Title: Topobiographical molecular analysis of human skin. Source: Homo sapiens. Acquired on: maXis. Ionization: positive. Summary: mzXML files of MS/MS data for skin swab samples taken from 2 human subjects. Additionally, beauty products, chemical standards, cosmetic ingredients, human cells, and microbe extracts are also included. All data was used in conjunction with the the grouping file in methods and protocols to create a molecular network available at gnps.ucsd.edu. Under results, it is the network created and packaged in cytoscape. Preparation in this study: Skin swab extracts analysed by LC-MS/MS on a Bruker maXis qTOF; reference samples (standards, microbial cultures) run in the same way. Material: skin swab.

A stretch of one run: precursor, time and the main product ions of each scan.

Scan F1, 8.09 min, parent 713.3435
peak|M/Z|Relative
1|105.033|123
2|111.045|43
3|123.043|78
4|177.091|153
5|178.095|58
6|196.996|44
7|337.102|137
8|338.106|40
9|353.299|93
10|365.135|319
11|366.138|37
12|377.197|90
13|378.197|89
14|379.202|52
15|399.173|44
16|400.186|37
17|417.187|78
18|713.341|999

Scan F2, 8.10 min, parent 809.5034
peak|M/Z|Relative
1|111.043|10
2|341.268|13
3|342.270|10
4|429.250|12
5|430.249|11
6|459.320|11
7|469.240|34
8|470.253|13
9|509.307|32
10|510.314|11
11|537.299|12
12|683.362|37
13|723.432|19
14|724.429|11
15|770.502|10
16|788.525|16
17|805.548|12
18|809.502|999

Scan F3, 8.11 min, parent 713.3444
peak|M/Z|Relative
1|105.033|100
2|111.044|60
3|177.089|119
4|229.068|63
5|255.160|55
6|273.166|55
7|337.101|284
8|338.103|75
9|365.133|259
10|366.136|67
11|367.139|60
12|377.195|149
13|378.202|92
14|379.201|57
15|473.321|70
16|710.486|63
17|711.533|62
18|713.341|999

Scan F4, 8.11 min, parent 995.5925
peak|M/Z|Relative
1|111.041|17
2|129.054|41
3|383.160|16
4|455.226|16
5|471.368|15
6|509.271|21
7|523.283|15
8|651.331|15
9|669.357|19
10|723.388|22
11|763.467|16
12|777.409|42
13|778.408|17
14|869.453|30
15|909.511|17
16|974.611|17
17|991.640|40
18|995.590|999

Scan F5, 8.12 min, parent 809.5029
peak|M/Z|Relative
1|101.056|20
2|111.041|36
3|129.054|21
4|177.090|41
5|365.133|28
6|459.322|20
7|469.239|54
8|537.310|26
9|577.368|23
10|597.288|21
11|683.361|19
12|723.412|21
13|770.513|21
14|789.516|23
15|805.560|25
16|806.544|22
17|807.501|22
18|809.502|999

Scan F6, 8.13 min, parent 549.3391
peak|M/Z|Relative
1|105.068|37
2|133.064|64
3|133.085|65
4|146.059|40
5|161.056|81
6|239.146|61
7|254.984|40
8|283.134|59
9|449.382|386
10|450.386|207
11|466.407|118
12|467.410|167
13|471.364|669
14|472.368|146
15|528.986|58
16|536.990|38
17|547.365|50
18|549.337|999

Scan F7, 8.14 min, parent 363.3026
peak|M/Z|Relative
1|96.043|136
2|105.032|234
3|106.035|327
4|121.063|173
5|140.147|136
6|141.164|370
7|149.023|524
8|150.975|130
9|153.908|130
10|163.075|999
11|164.076|456
12|165.082|111
13|209.135|160
14|243.093|247
15|291.189|197
16|321.115|166
17|339.885|123
18|341.232|117

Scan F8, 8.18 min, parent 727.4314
peak|M/Z|Relative
1|141.163|149
2|163.072|30
3|223.144|116
4|338.099|21
5|363.298|78
6|364.304|29
7|365.135|999
8|366.136|240
9|367.139|32
10|471.255|21
11|725.600|23

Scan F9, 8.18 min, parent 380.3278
peak|M/Z|Relative
1|119.083|98
2|125.128|124
3|128.063|79
4|131.085|90
5|141.163|999
6|142.167|163
7|145.100|84
8|147.117|118
9|149.022|177
10|159.111|96
11|185.127|118
12|223.145|253
13|227.182|115
14|241.155|96
15|241.190|160
16|255.213|87
17|261.260|84
18|297.261|107

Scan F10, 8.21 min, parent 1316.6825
peak|M/Z|Relative
1|105.032|121
2|111.042|94
3|177.090|829
4|178.092|75
5|183.101|108
6|201.111|187
7|255.158|148
8|311.146|65
9|377.194|911
10|378.198|293
11|383.204|101
12|401.216|135
13|402.221|73
14|455.274|41
15|577.298|116
16|578.307|57
17|977.505|41
18|1316.679|999

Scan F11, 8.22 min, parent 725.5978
peak|M/Z|Relative
1|141.162|300
2|142.165|33
3|163.075|61
4|223.145|313
5|224.149|40
6|343.147|24
7|363.299|231
8|364.304|56
9|365.135|999
10|366.136|267
11|367.137|27
12|725.598|24

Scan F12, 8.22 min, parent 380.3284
peak|M/Z|Relative
1|99.115|42
2|129.061|36
3|131.086|34
4|133.103|40
5|141.163|999
6|142.166|138
7|144.093|39
8|149.025|113
9|150.023|57
10|159.123|47
11|177.089|34
12|215.179|42
13|223.144|384
14|233.227|45
15|321.100|36
16|337.107|44
17|357.199|39
18|363.301|75

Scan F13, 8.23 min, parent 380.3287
peak|M/Z|Relative
1|99.115|49
2|109.060|25
3|122.034|34
4|127.146|30
5|130.997|24
6|141.163|999
7|142.166|121
8|144.973|29
9|149.028|25
10|177.089|26
11|198.067|33
12|223.144|435
13|224.149|62
14|238.162|28
15|252.201|28
16|337.094|29
17|363.298|99
18|364.307|119

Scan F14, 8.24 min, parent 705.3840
peak|M/Z|Relative
1|163.074|31
2|195.058|39
3|239.085|58
4|265.097|36
5|283.114|28
6|361.271|29
7|365.136|136
8|366.137|32
9|405.295|30
10|585.433|220
11|586.435|94
12|587.445|28
13|601.427|29
14|602.425|28
15|604.443|36
16|605.443|52
17|703.503|28
18|705.381|999

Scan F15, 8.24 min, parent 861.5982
peak|M/Z|Relative
1|119.050|28
2|177.090|68
3|270.218|24
4|345.126|26
5|374.927|23
6|401.279|23
7|495.310|23
8|499.301|999
9|500.185|22
10|500.304|355
11|501.303|37
12|502.313|37
13|503.330|41
14|658.448|23
15|857.466|71
16|858.469|117
17|859.464|57
18|859.560|24

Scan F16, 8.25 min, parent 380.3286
peak|M/Z|Relative
1|99.113|89
2|115.013|34
3|141.116|40
4|141.162|999
5|142.166|203
6|149.021|42
7|151.090|32
8|165.054|34
9|179.095|37
10|223.144|292
11|223.208|34
12|224.148|47
13|358.210|37
14|363.191|37
15|363.300|116
16|372.721|35
17|377.312|32
18|378.257|42

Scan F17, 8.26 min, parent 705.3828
peak|M/Z|Relative
1|105.033|38
2|142.935|54
3|163.075|35
4|243.119|52
5|292.201|37
6|338.108|42
7|339.288|38
8|365.137|211
9|366.138|125
10|378.203|40
11|522.276|46
12|585.434|257
13|586.430|90
14|601.436|39
15|604.449|58
16|625.431|35
17|625.481|44
18|705.381|999

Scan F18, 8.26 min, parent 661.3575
peak|M/Z|Relative
1|126.091|84
2|157.122|130
3|177.089|194
4|195.063|84
5|218.034|80
6|239.087|124
7|293.211|94
8|299.299|84
9|349.222|97
10|371.228|100
11|377.194|120
12|541.408|388
13|542.404|170
14|581.453|134
15|583.462|94
16|659.423|140
17|659.431|204
18|661.357|999

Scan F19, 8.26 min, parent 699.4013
peak|M/Z|Relative
1|337.104|999
2|338.107|213
3|339.106|61
4|377.196|26
5|603.442|189
6|604.443|46
7|605.451|27
8|619.412|36
9|695.448|45
10|696.444|35
11|697.457|27

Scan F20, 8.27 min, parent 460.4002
peak|M/Z|Relative
1|91.051|133
2|107.068|118
3|145.118|175
4|149.024|103
5|163.131|144
6|183.139|148
7|199.135|296
8|245.225|262
9|263.235|330
10|307.260|574
11|308.322|110
12|309.277|198
13|311.292|167
14|325.272|999
15|326.275|190
16|457.328|129
17|458.336|163
18|460.400|140

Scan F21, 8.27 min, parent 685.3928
peak|M/Z|Relative
1|177.092|49
2|227.128|57
3|245.134|48
4|321.108|97
5|322.117|54
6|345.129|55
7|385.279|75
8|386.279|46
9|397.223|79
10|415.231|60
11|433.267|41
12|483.356|66
13|603.443|538
14|604.443|183
15|653.465|87
16|654.472|41
17|683.375|95
18|685.391|999

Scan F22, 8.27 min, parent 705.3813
peak|M/Z|Relative
1|195.064|52
2|221.074|46
3|239.089|37
4|241.110|33
5|339.109|31
6|363.300|35
7|365.135|195
8|365.213|40
9|366.140|62
10|522.769|33
11|585.429|237
12|586.438|82
13|603.442|37
14|604.442|37
15|605.437|36
16|625.489|91
17|703.480|36
18|705.383|999

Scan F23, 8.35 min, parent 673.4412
peak|M/Z|Relative
1|111.043|67
2|129.051|111
3|133.104|40
4|175.012|79
5|187.079|52
6|193.024|47
7|201.110|76
8|273.166|130
9|274.171|58
10|295.152|144
11|312.322|70
12|313.163|265
13|314.165|40
14|351.182|44
15|354.153|68
16|393.126|154
17|533.289|52
18|673.442|999

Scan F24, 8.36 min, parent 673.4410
peak|M/Z|Relative
1|101.057|58
2|129.053|31
3|201.114|36
4|233.076|30
5|273.167|60
6|295.150|40
7|296.160|29
8|297.094|32
9|298.089|39
10|313.159|105
11|370.146|31
12|393.127|101
13|399.234|38
14|407.343|30
15|533.291|49
16|670.413|42
17|671.426|30
18|673.441|999

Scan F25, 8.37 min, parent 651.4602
peak|M/Z|Relative
1|101.057|142
2|111.043|183
3|112.045|90
4|129.050|107
5|130.050|62
6|177.091|64
7|189.130|66
8|201.108|100
9|273.167|999
10|274.170|261
11|337.104|240
12|338.098|64
13|360.170|66
14|493.286|195
15|561.395|76
16|633.451|240
17|649.389|102
18|649.472|114

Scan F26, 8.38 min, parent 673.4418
peak|M/Z|Relative
1|111.040|54
2|129.053|44
3|175.012|30
4|201.111|38
5|261.120|60
6|273.171|98
7|274.169|33
8|279.083|36
9|295.150|49
10|296.149|52
11|297.094|80
12|313.158|141
13|313.273|38
14|354.177|29
15|393.125|117
16|533.284|29
17|671.441|32
18|673.440|999

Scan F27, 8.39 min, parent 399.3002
peak|M/Z|Relative
1|105.070|67
2|171.057|73
3|199.068|45
4|218.020|73
5|235.198|67
6|245.125|159
7|259.144|165
8|278.171|80
9|279.227|64
10|323.289|92
11|324.296|86
12|379.338|48
13|384.301|70
14|397.293|54
15|397.385|67
16|399.299|999

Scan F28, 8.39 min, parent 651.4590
peak|M/Z|Relative
1|101.060|116
2|111.043|268
3|129.052|234
4|130.055|93
5|201.111|77
6|261.154|77
7|273.167|999
8|274.171|173
9|297.101|103
10|337.102|247
11|353.131|118
12|494.290|103
13|633.446|258
14|634.448|162
15|647.500|72
16|648.433|144
17|649.392|93
18|649.493|82

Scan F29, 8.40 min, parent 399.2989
peak|M/Z|Relative
1|127.075|34
2|141.113|49
3|145.980|40
4|147.116|38
5|193.098|38
6|199.071|65
7|201.114|36
8|209.129|38
9|242.195|36
10|245.127|146
11|245.774|29
12|259.142|141
13|264.137|40
14|267.234|40
15|299.164|49
16|397.284|81
17|399.299|999

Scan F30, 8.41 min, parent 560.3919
peak|M/Z|Relative
1|109.067|78
2|151.077|87
3|179.072|72
4|193.079|69
5|197.089|69
6|208.131|72
7|216.092|72
8|218.115|104
9|225.074|72
10|237.134|75
11|239.086|107
12|256.145|72
13|257.101|234
14|258.101|118
15|369.226|130
16|538.846|78
17|558.379|199
18|560.390|999
